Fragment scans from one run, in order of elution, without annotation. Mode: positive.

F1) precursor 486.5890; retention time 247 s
87.043,10
133.086,47
144.077,14
177.112,21
221.133,14
261.131,22
288.919,9
329.062,9
349.188,9
361.145,11
371.161,9
437.234,16
466.294,15
481.270,17
482.273,10
484.301,100
486.583,43

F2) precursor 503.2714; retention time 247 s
89.059,8
133.085,3
261.132,4
295.142,2
305.154,4
375.203,2
393.210,6
426.887,3
437.234,7
440.001,2
481.262,5
482.268,2
486.225,3
501.259,28
501.594,16
503.266,100

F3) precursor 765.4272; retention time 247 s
89.059,8
113.060,3
133.085,15
155.076,3
175.095,3
177.110,7
206.119,2
221.135,3
265.166,2
327.199,4
371.224,5
459.281,3
462.231,2
463.252,3
525.275,2
603.286,2
645.849,2
754.421,6
762.412,15
762.910,10
763.416,6
765.419,100

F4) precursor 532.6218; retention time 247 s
84.049,4
89.058,5
133.087,10
160.096,3
305.155,15
306.162,4
349.188,6
394.208,4
437.235,7
438.233,4
481.261,6
488.593,3
501.245,4
516.285,4
521.260,4
525.285,8
530.607,34
530.946,20
532.615,100

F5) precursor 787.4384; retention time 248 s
89.059,10
100.050,4
133.083,8
175.092,5
177.112,13
187.093,6
221.139,4
371.224,5
437.738,4
622.040,7
639.352,4
644.017,7
751.889,5
765.470,4
766.907,5
784.422,12
784.918,11
785.262,5
785.430,5
787.428,100

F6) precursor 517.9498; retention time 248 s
89.060,19
111.044,10
133.085,32
144.074,10
177.111,19
180.102,14
261.130,17
287.143,12
305.155,10
349.179,19
393.212,30
421.010,12
422.688,9
437.232,9
439.521,10
441.783,9
467.547,9
481.257,34
494.581,9
501.251,9
506.905,10
510.928,8
515.935,84
516.270,100

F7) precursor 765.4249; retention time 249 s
89.059,4
133.085,9
155.070,1
157.083,1
177.113,3
221.136,2
265.162,1
327.196,1
331.169,1
349.181,2
371.223,2
375.198,2
376.210,1
393.211,1
434.692,1
437.237,1
463.254,1
484.293,1
525.286,1
569.316,2
570.331,1
601.509,1
614.336,1
626.015,1
754.424,2
755.425,2
761.139,1
762.407,14
762.912,8
763.411,2
763.907,2
765.415,100

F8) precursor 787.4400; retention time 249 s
89.059,3
95.049,2
133.086,12
177.111,5
265.161,2
309.184,2
327.200,4
463.252,3
541.156,2
569.308,2
776.423,3
777.419,2
778.453,2
784.424,13
784.936,9
785.435,8
787.428,100

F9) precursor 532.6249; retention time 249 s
89.060,11
133.087,13
137.058,7
144.074,9
349.176,7
393.204,15
394.216,7
438.235,6
448.227,8
452.001,8
478.982,8
481.253,11
521.579,8
525.284,10
530.610,75
530.944,100

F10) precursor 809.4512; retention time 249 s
89.059,14
133.088,11
134.084,5
177.111,11
371.225,7
459.250,6
481.262,6
525.289,9
592.513,5
681.891,5
806.930,15
807.428,15
809.443,100

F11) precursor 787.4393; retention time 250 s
87.044,3
89.062,3
133.085,12
134.090,4
175.094,2
177.111,6
221.135,2
230.121,2
261.126,2
266.171,2
327.204,2
349.173,1
393.197,2
437.244,2
449.005,1
569.324,2
776.432,7
776.950,2
784.417,13
784.926,10
785.422,7
785.928,2
787.429,100

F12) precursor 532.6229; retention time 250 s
89.059,4
133.083,3
155.068,2
174.083,2
177.110,3
195.060,2
261.128,2
265.140,2
349.191,2
393.207,4
394.211,2
417.816,2
419.218,2
437.235,5
457.963,2
481.259,6
492.247,2
501.471,2
514.263,3
525.282,3
530.608,30
530.945,22
531.104,2
532.617,100

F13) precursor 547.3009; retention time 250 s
89.061,26
111.043,11
131.072,10
133.083,20
221.136,12
310.093,9
349.185,11
354.892,10
375.199,9
393.223,12
437.232,10
445.157,12
452.892,10
478.172,11
481.255,17
482.254,9
525.287,22
544.244,11
545.288,48
545.622,100

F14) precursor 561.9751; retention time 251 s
89.060,5
97.070,5
133.086,24
177.108,4
286.141,5
287.150,6
300.202,5
313.151,6
349.178,6
393.215,5
394.215,4
423.884,4
430.215,5
437.243,12
471.125,8
481.261,9
517.200,5
525.271,8
526.287,4
543.149,5
543.588,5
545.286,5
547.626,6
550.606,9
558.795,5
559.268,7
559.314,6
559.958,30
560.297,21
561.969,100

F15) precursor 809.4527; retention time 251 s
89.056,6
133.085,9
177.110,2
191.065,3
265.158,3
304.175,3
327.180,3
371.222,4
415.258,2
481.265,3
569.310,3
799.456,3
806.433,6
806.937,8
807.439,8
807.924,4
809.441,100

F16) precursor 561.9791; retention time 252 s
133.086,30
156.076,10
177.114,14
199.098,10
223.128,8
261.133,13
393.213,18
429.214,12
436.198,10
437.226,8
481.250,10
525.292,23
526.288,9
541.077,9
559.961,100
560.295,37

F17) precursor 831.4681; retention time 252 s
89.061,76
243.135,50
303.174,93
304.141,55
591.328,50
644.008,59
827.005,52
828.446,100
828.974,93
829.073,53
829.361,51
829.451,75

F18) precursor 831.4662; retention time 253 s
89.060,7
133.086,13
177.109,8
180.103,4
209.073,4
221.138,4
261.133,4
303.171,12
309.193,4
623.261,3
644.005,6
658.073,4
828.459,4
828.953,17
829.041,7
829.442,6
831.455,100

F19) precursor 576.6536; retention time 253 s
89.060,48
133.085,100
349.183,25
393.206,13
443.115,16
469.190,22
481.259,47
492.351,13
525.283,26
526.286,15
537.207,14
560.963,14
564.473,16
569.320,19
574.635,94
574.973,58

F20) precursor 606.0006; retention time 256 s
89.059,10
129.103,7
133.086,10
291.169,5
303.168,7
336.095,6
349.137,7
358.147,10
359.159,34
360.178,7
393.208,7
434.147,5
435.692,5
464.209,11
466.229,12
467.237,6
482.226,10
483.231,14
486.257,5
525.284,14
580.541,5
590.304,9
591.320,22
602.349,6
603.983,17
604.317,15
605.993,100

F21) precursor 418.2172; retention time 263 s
82.078,4
107.048,3
120.079,8
124.077,3
126.091,5
180.098,5
235.120,3
236.130,4
249.138,5
258.109,4
294.076,4
294.137,28
295.144,100
296.148,12

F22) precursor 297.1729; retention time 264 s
84.960,9
90.980,9
96.080,37
110.061,26
124.076,100
125.083,70
126.090,41
132.082,12
136.081,11
164.070,55
180.099,15
211.125,14
212.126,10
225.142,12
226.138,8
250.943,12
269.127,10
271.142,29
282.146,15
283.140,15
285.092,8
285.159,83
286.166,22
295.152,9

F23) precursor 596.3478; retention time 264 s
343.165,45
344.172,100
345.174,30
346.176,4
468.248,19
469.254,17
470.258,5
593.332,23
594.337,10

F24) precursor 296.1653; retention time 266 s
83.086,21
110.061,38
124.075,100
125.082,29
131.003,9
136.076,28
164.071,20
166.086,11
178.087,6
179.093,8
180.101,14
211.124,22
212.127,14
224.128,8
225.139,13
270.138,7
271.138,20
283.140,19
285.158,58
286.157,8

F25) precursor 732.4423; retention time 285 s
80.055,11
87.046,12
89.060,47
102.066,14
113.058,5
117.090,15
124.080,35
133.086,100
144.076,6
146.090,14
155.099,30
166.091,21
168.105,18
175.098,13
177.112,63
178.113,11
188.103,21
190.119,8
199.119,12
210.116,13
221.139,18
232.127,11
243.148,9
265.165,18
320.192,6
324.175,10
331.177,7
353.211,8
383.716,5
609.601,5
614.302,5
644.006,28

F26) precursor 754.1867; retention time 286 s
89.060,48
117.091,7
124.081,15
131.072,11
133.085,100
144.077,15
146.093,14
155.098,19
166.088,14
168.106,9
175.088,8
177.113,53
186.115,6
188.102,11
190.119,5
198.123,4
199.124,14
205.868,4
206.777,5
221.136,15
243.150,5
254.140,13
265.145,8
276.158,4
279.859,5
309.185,5
554.325,4
569.824,4
622.020,5
639.348,4
645.905,4
664.776,4

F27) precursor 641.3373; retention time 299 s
89.061,70
102.067,23
124.080,38
133.085,100
155.097,18
166.087,16
168.103,23
177.108,19
221.145,16
232.126,17
308.112,24
380.215,14
385.190,17
431.177,17
450.846,34
475.971,13
573.985,13
602.035,15
622.066,15

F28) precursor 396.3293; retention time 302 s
131.002,12
161.100,10
171.111,10
181.986,8
292.896,8
380.291,8
396.328,100

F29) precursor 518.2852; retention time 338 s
224.936,5
395.226,21
396.226,4
413.233,27
413.705,5
414.243,15
431.248,100
432.249,18
449.263,45
450.262,34
451.264,10
467.268,88
468.270,28
470.281,6
472.238,5
485.287,6

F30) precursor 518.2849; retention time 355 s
273.184,4
395.231,11
396.231,4
397.261,4
412.692,4
413.237,52
414.238,7
415.249,4
429.240,10
431.199,5
431.248,100
432.253,17
449.257,88
450.257,15
467.268,44
468.271,26
477.259,9
478.249,4
495.258,12
496.263,4

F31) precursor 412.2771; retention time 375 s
109.099,3
121.100,6
133.102,4
135.115,3
147.117,4
149.129,5
161.131,3
162.140,4
175.144,6
177.168,4
189.133,3
191.179,3
215.180,3
221.156,4
229.191,4
243.210,7
247.166,12
275.200,13
321.257,4
339.272,5
340.267,6
357.279,100
358.284,25
359.287,6
395.227,8
403.269,6

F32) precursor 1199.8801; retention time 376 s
415.282,70
416.284,17
417.289,4
433.290,9
807.574,100
808.579,49
809.579,16

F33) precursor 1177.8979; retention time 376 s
339.270,5
357.278,100
358.283,22
359.283,4
375.289,50
376.294,12
393.300,9
767.583,12
768.584,6
785.593,88
786.597,49
787.598,13

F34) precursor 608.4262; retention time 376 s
339.271,6
357.279,100
358.281,20
359.284,6
403.268,5
412.276,11
412.778,6
421.270,4
421.780,4
431.249,5
449.256,12
599.415,6
608.420,13

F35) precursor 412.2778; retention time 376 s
81.071,6
83.087,3
101.060,3
121.101,5
137.131,3
147.117,8
149.132,10
161.131,4
163.148,4
175.149,4
189.163,5
195.137,10
203.142,3
209.152,4
211.146,4
216.183,6
217.197,4
221.152,8
243.209,4
247.169,9
249.186,5
261.187,6
275.196,7
321.258,5
357.280,100
358.282,32
359.288,5
395.224,8
397.314,3

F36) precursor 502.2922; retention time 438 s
397.242,28
398.243,8
415.251,69
416.253,20
433.263,78
434.259,19
435.268,9
451.273,100
452.277,27
453.278,5
469.278,3

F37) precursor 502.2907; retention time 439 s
397.241,24
398.247,8
415.252,56
416.259,12
417.259,3
433.261,90
434.267,23
435.275,6
451.274,100
452.275,29
453.277,5

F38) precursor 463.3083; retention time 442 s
163.037,5
397.242,7
415.254,10
416.252,5
433.269,12
451.275,14
452.263,5
463.306,100

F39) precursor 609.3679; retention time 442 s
197.074,5
269.111,6
420.999,5
551.351,7
606.431,21
609.363,100

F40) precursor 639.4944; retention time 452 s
321.209,10
339.220,67
340.224,15
357.231,100
358.235,21
375.241,43
376.244,9
639.488,28

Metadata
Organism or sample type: Homo sapiens
Instrument: maXis
Clinical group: Crohn's disease
Material: feces
Dataset: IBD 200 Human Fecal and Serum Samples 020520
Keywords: human, fecal, IBD
